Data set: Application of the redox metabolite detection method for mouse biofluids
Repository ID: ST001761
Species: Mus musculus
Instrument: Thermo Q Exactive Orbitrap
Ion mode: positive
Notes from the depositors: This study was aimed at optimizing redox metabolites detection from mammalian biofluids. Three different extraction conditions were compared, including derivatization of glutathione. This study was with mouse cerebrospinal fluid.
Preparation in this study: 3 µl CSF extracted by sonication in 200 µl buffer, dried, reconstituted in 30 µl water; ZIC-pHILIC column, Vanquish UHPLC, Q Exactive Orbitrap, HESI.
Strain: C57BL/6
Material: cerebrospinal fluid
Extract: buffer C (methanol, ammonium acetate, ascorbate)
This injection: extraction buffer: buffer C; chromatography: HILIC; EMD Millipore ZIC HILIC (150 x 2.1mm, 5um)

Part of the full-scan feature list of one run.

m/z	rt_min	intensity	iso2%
139.119	6.05	1.3e6	-
118.086	6.05	6.1e5	3
192.050	6.10	5.8e5	-
92.110	6.10	1.6e5	-
130.159	6.15	1.5e6	-
114.091	6.17	4.7e5	-
165.051	6.22	1.7e5	15
181.028	6.22	1.5e5	-
156.987	6.22	9.0e4	-
158.068	6.30	1.5e5	-
312.120	6.30	1.4e5	-
156.072	6.33	3.3e6	-
150.058	6.33	1.4e6	5
138.049	6.33	1.0e6	-
130.050	6.33	3.5e5	-
133.032	6.33	2.9e5	-
211.069	6.33	2.2e5	-
205.097	6.33	1.7e5	-
188.070	6.33	1.6e5	-
155.069	6.33	1.3e5	-
109.063	6.33	1.1e5	-
189.087	6.35	5.6e5	-
114.091	6.35	4.8e5	-
172.060	6.35	9.8e4	-
384.978	6.40	8.3e4	-
74.096	6.43	2.3e6	-
170.970	6.43	4.7e5	-
139.050	6.43	4.4e5	-
190.107	6.43	2.9e5	-
318.950	6.43	9.0e4	-
74.097	6.55	2.2e6	-
244.092	6.55	2.8e5	-
112.050	6.55	2.1e5	-
266.074	6.55	1.0e5	-
114.091	6.63	4.7e5	-
224.113	6.68	8.6e4	-
114.091	6.75	4.8e5	-
229.154	6.75	3.1e5	-
185.165	6.75	1.8e5	-
174.998	6.78	7.4e5	-
451.006	6.78	3.3e5	-
284.196	6.78	1.1e5	-
665.015	6.80	8.5e4	-
340.971	6.80	8.2e4	-
152.057	6.83	9.1e4	-
204.087	6.88	1.0e5	-
74.096	6.90	2.8e6	-
130.159	6.90	8.0e5	-
114.091	6.90	4.7e5	-
130.159	7.00	1.0e6	-
104.071	7.00	2.2e5	-
456.162	7.00	1.1e5	-
203.139	7.00	8.6e4	-
243.170	7.00	8.6e4	-
244.079	7.00	8.1e4	-
120.065	7.03	1.2e5	-
170.092	7.05	1.5e5	-
74.096	7.10	2.7e6	-
118.086	7.10	2.1e5	-
124.100	7.13	6.4e5	-
128.953	7.13	2.2e5	-
77.091	7.13	1.2e5	-
263.076	7.31	2.3e5	-
144.029	7.33	2.2e5	-
145.099	7.33	1.1e5	-
230.027	7.36	1.2e6	-
225.071	7.36	8.3e5	-
190.035	7.36	7.3e5	-
208.045	7.36	5.6e5	-
253.103	7.36	2.7e5	-
252.009	7.36	1.6e5	-
121.081	7.36	1.2e5	-
75.076	7.36	1.1e5	-
114.091	7.41	4.8e5	-
116.071	7.41	1.4e5	-
122.084	7.43	3.6e6	-
246.001	7.46	1.0e5	-
182.081	7.51	4.9e5	-
174.085	7.51	3.3e5	-
165.055	7.51	1.2e5	-
170.092	7.51	1.1e5	-
192.108	7.53	1.6e6	-
191.105	7.53	1.2e5	-
136.076	7.53	8.9e4	-
130.067	7.53	8.7e4	-
145.099	7.56	3.0e5	-
236.014	7.61	2.3e5	-
114.091	7.68	4.9e5	-
122.081	7.68	1.2e5	-
74.097	7.73	2.0e6	-
74.096	7.81	2.5e6	-
209.003	7.83	7.8e5	-
312.976	7.83	8.3e4	-
224.977	7.86	9.1e4	-
395.017	7.88	3.0e5	-
148.982	7.91	1.0e5	-
74.096	7.93	3.3e6	-
162.112	7.93	1.2e6	-
130.159	7.93	1.0e6	-
114.091	7.93	4.8e5	-
203.066	7.93	2.1e5	-
423.012	7.96	1.2e5	-
194.117	8.03	3.6e5	-
160.133	8.03	1.1e5	-
212.095	8.06	1.7e6	4
130.159	8.06	9.8e5	-
237.108	8.06	2.5e5	-
175.108	8.06	1.6e5	-
172.067	8.06	1.3e5	-
194.085	8.06	1.0e5	-
339.263	8.06	8.8e4	-
166.053	8.06	7.9e4	-
181.008	8.08	2.3e5	-
74.096	8.18	3.8e6	-
236.998	8.18	1.3e5	-
189.985	8.21	1.3e5	-
130.159	8.31	8.3e5	-
277.089	8.31	1.0e5	-
205.068	8.34	6.4e5	-
139.018	8.41	7.8e4	-
128.953	8.46	1.2e5	-
130.159	8.54	8.2e5	-
263.073	8.56	2.6e5	-
230.006	8.56	9.0e4	-
214.032	8.64	1.0e6	-
332.094	8.64	3.0e5	-
274.091	8.64	1.7e5	-
248.016	8.64	8.4e4	-
521.381	8.64	7.9e4	-
310.113	8.66	3.6e5	-
292.102	8.66	1.3e5	-
441.203	8.69	8.2e4	-
463.144	8.71	2.8e5	-
441.194	8.71	2.4e5	-
441.187	8.71	2.2e5	-
175.072	8.71	1.5e5	-
441.162	8.74	3.5e7	3
294.108	8.74	2.2e5	-
211.019	8.74	1.4e5	-
255.008	8.74	1.2e5	-
97.991	8.74	9.6e4	-
178.058	8.74	8.8e4	-
120.065	8.76	8.3e5	-
135.101	8.76	5.4e5	-
125.076	8.76	5.1e5	-
307.026	8.76	3.5e5	-
187.070	8.76	1.2e5	-
312.120	8.76	1.2e5	-
302.070	8.76	1.1e5	-
74.060	8.76	8.9e4	-
114.091	8.79	6.1e5	-
391.101	8.79	1.3e5	-
156.077	8.81	4.4e6	1
164.091	8.81	1.3e5	-
306.029	8.81	1.0e5	-
221.003	8.84	5.5e5	-
110.071	8.84	1.8e5	-
419.016	8.84	9.3e4	-
379.071	8.84	8.7e4	-
165.088	8.86	6.8e6	-
118.079	8.86	9.6e5	-
90.055	8.86	5.4e5	-
164.085	8.86	3.0e5	-
418.009	8.86	9.8e4	-
219.995	8.89	8.1e5	-
230.027	8.89	4.3e5	-
302.994	8.89	3.3e5	-
281.029	8.89	1.2e5	-
263.002	8.89	9.0e4	-
301.998	8.89	8.4e4	-
232.042	8.91	2.6e6	1
387.070	8.91	9.7e5	3
104.070	8.91	3.7e5	-
234.077	8.91	3.6e5	-
244.079	8.91	3.2e5	-
386.073	8.91	2.4e5	-
298.039	8.91	2.2e5	-
132.077	8.96	1.6e7	-
203.052	8.96	3.4e6	-
90.055	8.96	9.2e5	-
382.114	8.96	2.1e5	-
133.074	8.96	1.5e5	-
233.026	8.96	1.4e5	-
114.066	8.96	8.6e4	-
415.042	8.96	8.6e4	-
180.086	8.96	8.0e4	-
148.060	8.99	1.9e6	-
141.018	8.99	1.1e6	-
258.109	8.99	3.4e5	-
94.062	8.99	2.8e5	-
396.027	8.99	1.3e5	-
199.010	8.99	1.1e5	-
209.077	9.01	2.1e5	-
373.037	9.04	6.4e5	-
351.055	9.04	1.6e5	-
460.019	9.04	9.4e4	-
383.038	9.06	9.0e6	3
382.042	9.06	2.3e6	-
276.998	9.06	1.7e6	4
192.050	9.06	1.4e6	-
375.052	9.06	1.0e6	3
360.060	9.06	9.3e5	-
84.044	9.06	6.0e5	-
368.082	9.06	4.3e5	-
743.089	9.06	4.2e5	10
210.061	9.06	3.4e5	-
461.016	9.06	3.2e5	-
240.047	9.06	3.1e5	-
214.995	9.06	3.1e5	-
566.041	9.06	2.9e5	-
398.016	9.06	1.3e5	-
149.064	9.06	1.3e5	-
166.071	9.06	1.2e5	-
199.021	9.09	2.2e7	1
177.039	9.09	9.8e6	1
361.056	9.09	3.9e6	3
141.018	9.09	2.4e6	-
378.083	9.09	1.6e6	3
129.018	9.09	1.2e6	-
174.040	9.09	1.1e6	-
194.066	9.09	1.0e6	-
284.028	9.09	7.8e5	-
399.012	9.09	5.6e5	-
95.013	9.09	5.2e5	-
435.019	9.09	3.6e5	-
159.029	9.09	2.2e5	-
146.045	9.09	1.8e5	-
113.023	9.09	1.7e5	-
376.539	9.09	1.7e5	-
560.057	9.09	1.7e5	-
111.008	9.09	1.5e5	-
468.046	9.09	1.4e5	-
368.048	9.09	1.3e5	-
375.539	9.09	1.1e5	-
406.114	9.09	8.1e4	-
144.982	9.11	2.4e5	-
323.017	9.11	1.3e5	-
85.028	9.11	8.7e4	-
567.049	9.14	6.7e5	-
377.087	9.14	3.8e5	-
237.006	9.14	3.4e5	-
173.056	9.14	1.2e5	-
559.054	9.14	1.2e5	-
126.022	9.16	6.4e5	-
372.044	9.16	4.8e5	-
376.037	9.16	4.1e5	-
551.072	9.16	3.7e5	-
255.016	9.16	3.6e5	-
742.092	9.16	1.8e5	-
575.035	9.16	1.5e5	-
550.065	9.16	1.5e5	-
148.004	9.16	1.3e5	-
377.028	9.16	1.3e5	-
415.026	9.16	1.2e5	-
364.055	9.16	9.1e4	-
300.539	9.16	9.0e4	-
507.035	9.16	8.3e4	-
135.101	9.19	6.7e5	-
147.069	9.19	3.7e5	-
130.044	9.19	3.2e5	-
147.124	9.19	1.3e5	-
156.029	9.19	1.1e5	-
130.058	9.19	8.7e4	-
380.030	9.19	8.2e4	-
74.096	9.21	4.3e6	-
84.044	9.21	2.3e6	-
191.066	9.21	2.2e5	-
147.067	9.21	1.2e5	-
394.078	9.21	1.1e5	-
130.050	9.23	6.0e7	-
101.071	9.23	6.8e5	-
131.047	9.23	2.1e5	-
507.125	9.23	8.9e4	-
147.076	9.26	6.9e7	1
148.080	9.26	3.8e6	1
391.018	9.26	6.6e5	-
375.040	9.26	6.1e5	-
148.073	9.26	5.8e5	-
171.076	9.26	5.1e5	-
102.055	9.26	2.7e5	-
281.061	9.26	2.6e5	18
256.012	9.26	1.4e5	-
129.066	9.26	1.3e5	-
415.060	9.26	8.3e4	-
416.066	9.28	1.7e5	-
130.090	9.28	1.2e5	-
581.052	9.28	1.0e5	-
404.012	9.28	9.6e4	-
130.011	9.28	9.6e4	-
130.046	9.31	3.0e5	-
185.032	9.33	8.0e4	-
169.058	9.36	1.0e6	-
302.994	9.36	2.8e5	-
151.048	9.36	1.6e5	-
267.097	9.36	1.6e5	-
152.032	9.36	9.2e4	-
120.044	9.36	9.0e4	-
191.040	9.38	1.3e5	-
236.977	9.38	8.8e4	-
418.009	9.38	8.6e4	-
405.020	9.38	8.4e4	-
397.022	9.41	1.1e5	-
221.003	9.43	8.0e5	-
365.105	9.46	2.0e5	-
413.000	9.46	1.2e5	-
448.363	9.46	9.4e4	-
74.096	9.51	4.2e6	-
237.108	9.51	2.1e5	-
419.017	9.51	1.5e5	-
544.457	9.53	2.0e5	-
102.128	9.53	1.8e5	-
435.012	9.53	1.4e5	-
436.341	9.53	1.1e5	-
146.980	9.53	1.1e5	-
464.373	9.53	1.1e5	-
139.018	9.53	1.1e5	-
407.269	9.53	9.8e4	-
242.985	9.56	8.0e4	-
227.114	9.63	5.8e5	-
162.076	9.63	2.1e5	-
114.091	9.68	4.6e5	-
136.064	9.68	1.2e5	-
154.074	9.71	8.3e5	-
106.050	9.73	1.9e5	-
74.096	9.76	4.2e6	-
139.123	9.76	2.3e5	-
128.953	9.76	1.2e5	-
198.085	9.78	1.1e5	-
193.008	9.81	1.1e5	-
196.980	9.86	8.3e4	-
114.091	9.89	4.6e5	-
176.103	9.91	7.5e5	-
159.076	9.91	5.8e5	-
139.055	9.91	3.2e5	-
451.007	9.91	2.4e5	-
156.987	9.91	2.3e5	-
184.073	9.91	1.5e5	-
473.189	9.91	1.2e5	-
236.998	9.94	2.7e5	-
139.123	9.99	1.9e5	-
174.998	10.01	3.8e5	-
241.129	10.05	8.4e5	-
156.077	10.05	7.7e5	-
144.987	10.05	1.5e5	-
102.128	10.05	1.5e5	-
382.989	10.05	8.9e4	-
572.488	10.05	8.6e4	-
367.011	10.05	7.9e4	-
469.017	10.08	1.6e5	-
235.056	10.08	9.0e4	-
255.008	10.12	7.2e5	-
441.018	10.12	1.1e5	-
459.029	10.12	1.0e5	-
481.011	10.12	9.5e4	-
166.071	10.16	2.9e6	1
276.118	10.16	1.7e6	1
210.061	10.16	1.1e6	-
148.060	10.16	9.8e5	-
192.050	10.16	9.1e5	-
212.043	10.16	2.6e5	-
120.065	10.16	1.3e5	-
401.000	10.16	8.9e4	-
256.030	10.16	8.7e4	-
215.016	10.16	8.4e4	-
463.000	10.16	7.8e4	-
233.026	10.19	9.4e5	-
114.091	10.19	5.0e5	-
231.011	10.23	2.4e5	-
385.022	10.23	9.9e4	-
165.087	10.27	8.7e5	-
365.105	10.27	3.5e5	-
232.129	10.27	1.6e5	-
231.097	10.27	1.3e5	-
209.003	10.34	1.0e5	-
249.045	10.41	5.5e5	9
271.027	10.41	1.6e5	-
277.139	10.41	1.4e5	-
74.096	10.48	2.2e6	-
114.091	10.52	4.3e5	-
196.980	10.52	1.1e5	-
139.018	10.52	1.1e5	-
150.998	10.56	9.9e4	-
128.953	10.59	2.2e5	-
274.974	10.70	1.7e5	-
139.018	10.70	9.6e4	-
74.096	10.74	2.7e6	-
165.087	10.74	8.6e5	-
147.076	10.74	2.8e5	-
177.039	10.74	1.1e5	-
253.996	10.74	9.1e4	-
284.196	10.74	8.1e4	-
484.000	10.78	8.2e4	-
216.018	10.81	1.0e5	-
233.149	10.81	8.9e4	-
231.011	10.89	1.6e6	2
252.993	10.89	1.3e6	-
476.979	10.89	3.2e5	-
454.997	10.89	2.9e5	-
102.055	10.89	2.1e5	-
246.985	10.89	2.0e5	-
